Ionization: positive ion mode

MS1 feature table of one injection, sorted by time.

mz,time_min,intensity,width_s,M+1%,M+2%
239.966,2.19,8.3e3,10,-,-
528.238,2.19,3.7e3,2,65,-
380.634,2.19,3.0e3,2,32,-
419.214,2.19,2.7e3,2,58,-
207.109,2.20,4.6e3,2,-,-
173.929,2.20,3.0e3,87,-,-
201.043,2.20,4.7e3,2,-,-
282.903,2.21,3.6e3,3,18,-
331.506,2.21,3.4e3,3,77,-
456.897,2.22,3.8e3,3,77,-
255.003,2.22,2.7e3,2,-,-
236.992,2.22,3.4e3,3,-,-
247.128,2.22,3.0e3,2,-,-
297.170,2.23,2.5e3,2,-,-
365.211,2.23,1.5e4,2,42,-
449.680,2.23,1.3e4,2,46,-
241.999,2.23,3.1e3,5,-,-
384.184,2.23,2.6e3,3,36,-
300.121,2.24,1.6e4,2,41,-
449.675,2.24,1.6e4,3,39,-
441.692,2.24,6.9e3,2,50,-
129.979,2.24,3.4e3,3,-,-
485.359,2.24,2.8e3,2,-,-
621.761,2.25,2.1e4,2,60,-
405.509,2.25,9.1e3,2,54,-
610.767,2.25,7.0e3,2,59,-
664.246,2.25,6.1e3,2,61,-
607.758,2.25,5.8e3,2,-,-
661.239,2.25,4.6e3,2,33,-
613.776,2.25,4.2e3,2,62,-
618.750,2.25,4.1e3,2,71,-
427.544,2.25,3.8e3,2,74,-
599.772,2.25,3.5e3,2,69,-
391.227,2.26,1.7e4,2,56,-
586.338,2.26,3.9e3,2,63,-
130.016,2.26,3.3e3,3,-,-
512.918,2.26,3.1e3,2,74,-
275.984,2.26,2.6e3,7,-,-
236.073,2.27,5.2e3,6,-,-
320.079,2.27,3.7e3,6,-,-
573.797,2.27,3.5e3,3,60,-
218.974,2.27,3.5e3,8,-,-
575.277,2.27,2.6e3,2,-,-
213.112,2.27,2.5e3,4,-,-
136.062,2.28,1.0e4,6,-,-
309.695,2.28,6.7e3,2,32,-
470.230,2.28,4.9e3,2,79,-
218.977,2.28,3.1e3,3,-,-
154.004,2.28,3.0e3,29,-,-
282.907,2.29,4.0e3,16,21,-
327.521,2.29,2.7e3,2,51,-
239.145,2.29,9.6e3,3,-,-
357.640,2.29,5.7e3,2,27,-
543.953,2.29,4.9e3,2,90,-
676.325,2.29,4.8e3,2,-,-
366.219,2.29,3.8e3,2,42,-
230.889,2.29,3.2e3,203,-,-
201.109,2.30,6.0e3,2,-,-
463.779,2.30,3.4e3,2,-,-
277.103,2.30,2.9e3,3,-,-
202.013,2.31,8.6e3,143,-,-
360.019,2.31,8.3e3,5,-,-
437.174,2.31,3.5e3,3,42,-
396.890,2.31,8.6e3,3,60,-
297.917,2.31,7.9e3,2,-,-
70.012,2.31,7.1e3,124,-,-
304.149,2.31,4.0e3,3,-,-
353.218,2.31,3.9e3,4,-,-
362.017,2.31,3.7e3,5,-,-
402.889,2.31,2.9e3,4,60,-
230.138,2.32,5.3e3,4,-,-
569.318,2.32,3.7e3,2,40,-
195.963,2.32,3.4e3,3,-,-
569.067,2.32,2.6e3,3,94,-
401.249,2.33,1.1e4,2,67,-
634.339,2.33,4.3e3,2,87,-
346.221,2.33,7.3e3,2,20,-
205.097,2.34,1.2e4,2,14,-
243.682,2.34,6.5e3,2,-,-
435.241,2.34,6.1e3,2,35,-
425.727,2.34,5.4e3,3,-,-
115.055,2.34,3.5e3,2,-,-
373.001,2.34,3.4e3,2,-,-
306.038,2.34,3.0e3,2,-,-
302.081,2.34,2.7e3,2,-,-
302.197,2.34,2.7e3,4,-,-
118.064,2.34,1.8e4,2,9,-
170.059,2.34,6.9e3,2,-,-
289.049,2.34,6.7e3,2,17,-
159.091,2.34,4.8e3,2,-,-
132.079,2.34,4.5e3,3,-,-
117.057,2.34,4.2e3,2,-,-
178.132,2.34,4.2e3,3,-,-
115.053,2.34,3.6e3,3,-,-
430.728,2.34,3.5e3,2,51,-
236.992,2.35,3.4e3,3,-,-
621.291,2.35,2.8e3,3,77,-
493.238,2.35,2.6e3,3,-,-
387.556,2.35,2.9e3,3,-,-
645.807,2.36,3.2e3,2,67,-
566.689,2.36,2.8e3,2,-,-
148.111,2.37,1.4e4,2,12,-
708.357,2.37,5.3e3,3,48,-
271.913,2.37,4.6e3,3,-,-
708.107,2.37,4.1e3,2,114,-
567.089,2.37,2.7e3,3,-,-
274.588,2.37,4.4e3,3,-,-
510.218,2.37,3.3e3,2,37,-
543.260,2.38,3.3e3,2,57,-
441.331,2.38,3.6e3,2,31,-
221.169,2.38,2.9e3,2,-,-
507.740,2.39,4.1e3,3,56,-
114.090,2.39,3.8e3,3,-,-
322.146,2.39,2.7e3,3,-,-
561.262,2.39,4.0e3,3,75,-
371.627,2.40,3.0e3,2,-,-
704.296,2.40,2.6e3,2,-,-
271.916,2.40,4.4e3,26,-,-
256.954,2.40,2.9e3,8,-,-
419.695,2.40,2.8e3,2,50,-
301.075,2.40,2.7e3,32,-,-
218.151,2.41,7.8e3,84,-,-
346.222,2.41,3.6e3,3,-,-
241.999,2.41,3.3e3,3,-,-
340.685,2.41,3.0e3,3,-,-
261.143,2.42,4.0e3,2,-,-
513.252,2.42,5.0e3,2,50,-
453.726,2.42,3.1e3,3,57,-
543.779,2.42,2.7e3,2,-,-
361.198,2.42,2.6e3,1,46,-
257.975,2.43,1.2e4,6,-,-
145.001,2.43,3.8e3,45,-,-
472.239,2.43,2.8e3,3,-,-
619.308,2.43,2.7e3,3,-,-
423.746,2.43,3.8e3,2,53,-
676.336,2.43,3.7e3,3,-,-
585.235,2.43,3.2e3,2,28,-
464.568,2.44,6.7e3,2,66,-
562.759,2.44,6.3e3,2,59,-
321.129,2.44,3.2e3,2,-,-
283.175,2.44,2.1e4,2,12,-
475.915,2.44,8.5e3,3,76,-
339.201,2.45,3.2e3,3,46,-
241.995,2.45,2.9e3,2,-,-
498.267,2.45,2.7e3,2,-,-
155.154,2.45,1.3e4,3,12,-
346.683,2.45,4.0e3,2,38,-
430.844,2.46,5.4e3,2,49,-
236.992,2.46,3.4e3,3,-,-
471.198,2.46,3.1e3,2,-,-
626.787,2.46,1.1e4,2,60,-
480.277,2.46,1.0e4,2,74,-
648.769,2.46,5.0e3,3,67,-
201.110,2.46,3.6e3,2,-,-
687.819,2.46,3.2e3,1,-,-
659.758,2.46,3.0e3,3,72,-
637.783,2.46,2.8e3,2,63,-
360.458,2.46,2.7e3,3,32,-
699.241,2.46,2.6e3,3,56,-
645.764,2.46,2.5e3,3,-,-
236.073,2.47,4.4e3,4,-,-
536.237,2.47,3.1e3,2,-,-
416.567,2.48,7.0e3,2,75,-
624.346,2.48,3.2e3,2,72,-
687.368,2.48,6.6e3,2,74,-
471.231,2.48,4.1e3,2,65,-
458.583,2.49,1.9e4,2,73,-
301.119,2.49,9.2e3,4,14,-
258.130,2.49,3.5e3,23,-,-
353.676,2.49,2.9e3,2,-,-
464.677,2.49,2.8e3,2,37,-
382.857,2.49,1.3e4,2,56,-
573.783,2.49,1.1e4,2,57,-
364.204,2.49,4.0e3,2,-,-
592.755,2.49,3.7e3,3,67,-
384.774,2.50,7.5e3,2,46,-
481.772,2.50,5.6e3,2,81,-
565.800,2.50,5.0e3,2,62,-
533.188,2.50,4.8e3,3,55,-
519.185,2.50,4.0e3,2,63,-
395.508,2.50,3.3e3,2,-,-
584.771,2.50,3.3e3,2,-,-
546.296,2.50,2.6e3,3,67,-
327.522,2.50,1.6e4,2,42,-
509.753,2.50,7.1e3,2,61,-
340.173,2.50,5.0e3,2,-,-
417.746,2.50,5.0e3,2,45,-
364.535,2.50,4.5e3,2,-,-
174.021,2.50,4.1e3,1,-,-
354.178,2.50,3.1e3,3,37,-
528.727,2.50,3.0e3,1,54,-
500.215,2.50,2.9e3,2,51,-
379.712,2.51,1.6e4,2,41,-
335.206,2.51,6.4e3,1,41,-
499.298,2.51,4.7e3,3,-,-
398.683,2.51,4.0e3,3,48,-
146.029,2.51,2.7e3,98,-,-
501.772,2.51,9.2e3,3,59,-
318.878,2.52,1.4e4,1,-,-
88.022,2.52,9.3e3,1,-,-
231.907,2.52,8.6e3,47,-,-
375.203,2.52,8.6e3,1,-,-
151.035,2.52,7.9e3,128,-,-
100.112,2.52,7.4e3,1,-,-
368.846,2.52,7.3e3,2,-,-
605.800,2.52,6.2e3,2,-,-
229.143,2.52,4.2e3,3,-,-
361.209,2.52,4.2e3,1,-,-
269.126,2.52,1.0e4,3,-,-
391.554,2.52,9.8e3,2,63,-
169.045,2.52,8.4e3,124,-,-
586.823,2.52,7.4e3,2,54,-
469.006,2.52,4.8e3,3,-,-
282.903,2.52,4.4e3,13,-,-
176.554,2.52,4.4e3,155,-,-
129.979,2.52,4.0e3,59,-,-
468.758,2.52,3.7e3,3,59,-
339.068,2.52,3.0e3,103,-,-
404.201,2.52,2.7e3,3,71,-
375.404,2.52,2.5e3,2,-,-
585.375,2.53,1.6e4,2,32,-
293.192,2.53,5.3e3,2,38,-
653.304,2.53,3.7e3,2,73,-
510.583,2.54,8.9e3,2,76,-
361.199,2.54,2.6e3,2,44,-
282.907,2.55,4.3e3,4,-,-
415.705,2.55,3.5e3,2,-,-
462.165,2.55,2.7e3,2,39,-
378.206,2.56,2.8e3,5,-,-
344.227,2.56,2.1e4,2,13,-
365.157,2.56,5.0e3,2,-,-
416.219,2.56,4.0e3,2,61,-
147.090,2.57,6.2e3,2,-,-
447.224,2.57,2.6e3,2,51,-
279.133,2.57,8.4e3,2,-,-
257.975,2.58,1.2e4,6,-,-
654.753,2.58,3.8e3,2,71,-
436.837,2.58,4.8e3,2,84,-
263.928,2.58,2.7e3,21,-,-
118.122,2.59,8.5e3,73,-,-
256.954,2.59,3.3e3,4,-,-
245.914,2.59,2.7e3,17,-,-
590.340,2.59,3.8e3,2,67,-
246.170,2.59,2.9e3,4,-,-
407.902,2.60,7.1e3,3,65,-
236.073,2.60,4.0e3,3,-,-
596.562,2.60,3.1e3,2,-,-
471.757,2.60,3.0e3,2,70,-
416.893,2.60,2.7e3,3,-,-
565.304,2.60,2.5e3,2,-,-
394.854,2.60,3.1e3,5,-,-
565.101,2.60,2.8e3,2,-,-
258.979,2.60,2.7e3,11,-,-
603.303,2.60,2.6e3,3,88,-
710.363,2.61,1.1e4,3,-,-
494.277,2.61,7.0e3,3,-,-
494.027,2.61,5.8e3,3,67,-
542.001,2.61,3.6e3,3,-,-
603.549,2.61,3.4e3,3,47,-
611.356,2.61,3.2e3,3,104,-
256.951,2.61,3.1e3,2,-,-
541.753,2.61,3.1e3,4,86,-
834.249,2.61,3.0e3,3,134,-
710.647,2.61,3.0e3,3,-,-
828.090,2.61,2.0e4,2,75,-
710.221,2.61,1.8e4,2,-,-
709.794,2.61,1.7e4,3,-,-
621.450,2.61,1.0e4,2,-,-
653.305,2.61,9.6e3,3,51,-
621.326,2.61,8.8e3,2,-,-
993.504,2.61,8.7e3,3,12,-
993.706,2.61,7.5e3,2,-,-
621.572,2.61,6.9e3,2,-,-
621.195,2.61,6.8e3,2,60,-
709.654,2.61,6.5e3,3,-,-
710.512,2.61,6.1e3,3,-,-
993.905,2.61,5.5e3,2,-,-
993.304,2.61,5.2e3,3,43,-
834.413,2.61,4.1e3,3,88,-
994.099,2.61,3.2e3,3,-,-
621.071,2.61,2.8e3,3,-,-
607.055,2.61,2.6e3,3,45,-
652.805,2.62,1.6e4,3,66,-
827.920,2.62,1.4e4,3,142,-
827.755,2.62,5.6e3,2,-,-
448.189,2.62,4.7e3,2,66,-
621.819,2.62,3.0e3,3,-,-
249.918,2.62,2.5e3,9,-,-
177.137,2.62,4.1e3,5,-,-
314.606,2.63,1.6e4,2,35,-
466.253,2.63,8.8e3,2,44,-
535.749,2.63,7.8e3,2,45,-
357.837,2.63,5.6e3,3,-,-
538.756,2.63,4.6e3,2,-,-
323.820,2.63,2.9e3,3,-,-
450.588,2.63,8.3e3,2,68,-
234.611,2.63,6.0e3,2,-,-
675.379,2.63,2.8e3,2,79,-
498.780,2.63,2.7e3,2,-,-
404.486,2.64,1.1e4,2,46,-
404.735,2.64,8.8e3,3,-,-
538.977,2.64,6.8e3,3,87,-
527.770,2.64,3.8e3,2,57,-
587.586,2.64,2.7e3,2,-,-
351.701,2.64,2.0e4,3,44,-
496.756,2.64,7.0e3,2,46,-
617.315,2.64,4.5e3,3,95,-
236.070,2.64,3.7e3,3,-,-
333.700,2.65,7.3e3,3,-,-
666.389,2.65,6.4e3,2,32,-
352.674,2.65,4.1e3,2,48,-
520.323,2.65,3.9e3,3,30,-
539.486,2.65,3.0e3,2,-,-
327.522,2.65,1.2e4,2,51,-
490.779,2.65,9.9e3,3,58,-
218.974,2.65,3.5e3,25,-,-
494.775,2.65,3.3e3,3,-,-
539.685,2.65,3.2e3,1,-,-
509.751,2.65,2.6e3,3,62,-
488.908,2.65,2.6e3,2,-,-
395.216,2.66,6.1e3,3,41,-
362.238,2.66,3.9e3,3,-,-
674.098,2.66,2.8e3,3,56,-
308.182,2.66,2.6e3,3,39,-
371.226,2.67,1.7e4,2,15,-
426.751,2.67,9.6e3,2,49,-
409.181,2.67,3.9e3,3,-,-
479.601,2.67,8.7e3,2,71,-
593.909,2.67,3.8e3,2,-,-
594.109,2.67,3.0e3,3,-,-
718.893,2.67,2.7e3,2,79,-
593.707,2.67,2.5e3,2,-,-
257.979,2.68,1.2e4,7,-,-
512.201,2.68,3.1e3,2,94,-
599.801,2.68,2.8e3,2,-,-
529.298,2.69,1.3e4,2,78,-
397.228,2.69,1.2e4,3,44,-
397.478,2.69,1.1e4,2,-,-
336.192,2.69,4.5e3,3,22,-
541.949,2.69,2.8e3,3,80,-
124.041,2.69,2.6e3,48,-,-
387.158,2.69,4.3e3,3,-,-
433.191,2.69,3.7e3,2,63,-
215.125,2.70,2.1e4,4,-,-
323.843,2.70,4.0e3,3,63,-
683.019,2.70,3.2e3,3,126,-
554.035,2.70,5.9e3,2,-,-
553.784,2.70,4.2e3,2,85,-
546.295,2.71,1.9e4,3,55,-
147.091,2.71,1.8e4,3,12,-
330.204,2.71,5.5e3,2,-,-
377.182,2.71,4.1e3,3,64,-
241.999,2.71,3.0e3,2,-,-
758.968,2.71,2.9e3,2,-,-
207.124,2.71,2.8e3,2,-,-
565.269,2.71,3.1e3,3,62,-
615.830,2.71,2.7e3,3,-,-
759.174,2.71,2.7e3,2,-,-
245.917,2.71,2.5e3,5,-,-
646.339,2.72,6.3e3,2,111,-
620.329,2.72,3.8e3,2,49,-
647.091,2.72,3.5e3,2,-,-
517.278,2.72,3.1e3,3,-,-
861.449,2.72,2.7e3,2,124,-
655.827,2.72,2.6e3,3,125,-
646.589,2.72,9.2e3,2,-,-
691.559,2.72,5.1e3,4,113,-
553.650,2.72,3.7e3,5,-,-
471.509,2.72,3.2e3,3,68,-
620.078,2.72,3.0e3,2,101,-
553.453,2.72,2.6e3,5,-,-
272.933,2.73,1.1e4,55,-,-
691.808,2.73,6.9e3,4,-,-
471.756,2.73,3.5e3,2,-,-
511.758,2.73,2.9e3,2,-,-
534.888,2.73,7.7e3,3,-,-
560.657,2.73,4.8e3,3,79,-
534.686,2.73,4.7e3,3,-,-
403.233,2.73,3.9e3,3,51,-
236.073,2.73,3.6e3,7,-,-
628.337,2.73,3.5e3,2,95,-
445.909,2.73,3.1e3,3,-,-
535.289,2.73,2.7e3,3,-,-
420.997,2.73,2.5e3,2,-,-
535.087,2.74,5.6e3,3,-,-
668.359,2.74,3.9e3,3,52,-
420.746,2.74,3.2e3,2,59,-
395.710,2.74,3.1e3,3,-,-
553.850,2.74,2.7e3,3,-,-
692.307,2.74,3.7e3,5,-,-
506.275,2.74,3.6e3,3,72,-
236.992,2.74,3.1e3,3,-,-
668.104,2.74,2.9e3,3,127,-
581.595,2.74,2.8e3,2,74,-
833.940,2.75,9.2e3,2,80,-
568.948,2.75,8.4e3,2,85,-
426.962,2.75,6.4e3,2,44,-
427.214,2.75,5.2e3,2,-,-
478.237,2.75,2.9e3,2,-,-
522.778,2.75,5.3e3,3,69,-
